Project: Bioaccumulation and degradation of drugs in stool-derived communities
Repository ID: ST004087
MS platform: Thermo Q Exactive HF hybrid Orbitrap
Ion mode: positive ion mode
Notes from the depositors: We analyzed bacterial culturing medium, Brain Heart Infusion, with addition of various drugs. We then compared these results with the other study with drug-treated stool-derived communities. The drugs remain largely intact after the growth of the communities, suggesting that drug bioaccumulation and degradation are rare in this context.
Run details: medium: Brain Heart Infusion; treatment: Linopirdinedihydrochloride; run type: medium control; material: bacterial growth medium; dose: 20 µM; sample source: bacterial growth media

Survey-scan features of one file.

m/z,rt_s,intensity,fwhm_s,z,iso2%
553.2981,70,4.2e5,5,-,-
509.2118,70,3.9e5,4,-,-
445.1804,70,3.3e5,4,-,-
129.0660,70,9.4e5,7,-,-
477.1181,70,6.6e5,4,-,-
371.2288,70,4.0e5,11,-,-
227.0851,70,3.8e5,9,-,-
81.0174,71,3.7e6,4,-,-
267.0775,71,3.3e6,8,1,-
307.0488,71,8.0e5,7,-,-
212.1122,71,4.9e5,4,-,-
117.0661,71,4.2e5,7,-,-
406.1915,71,3.5e5,6,-,-
100.0396,71,1.6e6,6,-,-
250.1163,71,7.5e5,10,-,-
283.0514,71,7.4e5,7,-,-
289.1547,71,4.1e5,15,-,-
456.1912,71,3.3e5,7,-,-
260.1058,72,1.6e6,9,-,-
245.1070,72,3.2e5,4,-,-
81.0175,72,3.8e6,3,-,-
314.0902,72,7.8e5,10,1,-
79.0094,72,3.7e5,7,-,-
303.1483,72,3.7e5,8,-,-
290.1533,73,2.6e6,8,1,-
222.0873,73,7.6e5,9,-,-
79.0350,73,5.0e5,3,-,-
182.0925,73,4.1e5,8,-,-
245.0808,73,4.0e5,8,-,-
459.2273,73,3.9e5,9,-,-
112.0953,73,3.3e5,8,-,-
156.1133,73,9.9e5,9,-,-
299.1198,73,5.4e5,10,-,-
450.1905,73,3.3e5,4,-,-
293.1132,74,2.8e6,6,1,-
263.1239,74,1.8e6,9,-,-
573.2433,74,4.3e5,7,-,-
565.5667,74,3.8e5,46,-,-
107.0705,74,1.0e6,99,-,-
281.1859,74,4.0e5,11,-,-
211.1078,74,2.0e6,11,-,-
86.0604,74,2.0e6,2,-,-
139.1230,74,1.1e6,7,-,-
321.1923,74,7.4e5,5,-,-
206.0562,74,5.9e5,6,-,-
376.0592,74,5.6e5,7,-,-
278.1864,74,5.5e5,5,-,-
79.0195,74,5.3e5,8,-,-
156.0656,74,4.2e5,10,-,-
102.1280,75,4.4e6,2,-,-
298.1163,75,4.0e6,10,-,-
295.1111,75,6.6e5,10,-,-
177.1386,75,6.5e5,8,-,-
231.0799,75,6.4e5,7,-,-
69.0328,75,5.4e5,7,-,-
333.2023,75,4.2e5,7,-,-
284.1031,75,3.5e5,8,-,-
235.1078,75,4.2e5,7,-,-
301.1296,76,4.5e6,10,1,4
231.1340,76,1.9e6,8,-,-
127.0391,76,1.6e6,8,-,-
120.0810,76,2.3e6,10,-,-
239.1391,76,9.6e5,9,-,-
311.0737,76,7.2e5,9,-,-
260.1122,76,5.5e5,6,-,-
69.0340,76,3.4e5,8,-,-
218.1540,76,4.5e5,57,-,-
166.0863,77,3.3e6,10,-,-
169.0584,77,1.8e6,5,-,-
230.1024,77,1.8e6,27,-,-
195.1129,77,1.2e6,7,-,-
259.1289,77,5.8e5,12,-,-
160.0970,77,4.1e5,8,-,-
242.0223,77,3.3e5,5,-,-
210.1238,77,3.2e5,13,-,-
616.3338,77,3.2e5,12,-,-
468.1777,77,3.2e5,12,-,-
446.1957,78,1.5e6,13,1,-
188.0918,78,4.2e5,9,-,-
233.1285,78,3.7e5,9,-,-
200.1395,78,3.2e5,9,-,-
146.0812,79,4.8e5,9,-,-
228.0849,79,3.7e5,14,-,-
323.1117,79,3.6e5,10,-,-
167.0638,79,3.4e5,6,-,-
227.0114,79,4.7e5,5,-,-
263.1056,79,4.1e5,12,-,-
140.0529,79,3.9e5,5,-,-
167.0897,79,3.3e5,10,-,-
132.0656,79,1.2e6,5,-,-
168.0478,79,4.4e5,6,-,-
344.0540,79,4.1e5,5,-,-
170.1540,79,3.5e5,9,-,-
216.9059,79,3.4e5,7,-,-
241.1547,80,2.3e6,9,-,-
223.1441,80,1.8e6,10,1,-
181.1335,80,1.7e6,15,-,-
184.1160,80,7.1e5,12,-,-
159.0917,80,5.7e5,8,-,-
144.0656,80,5.5e5,7,-,-
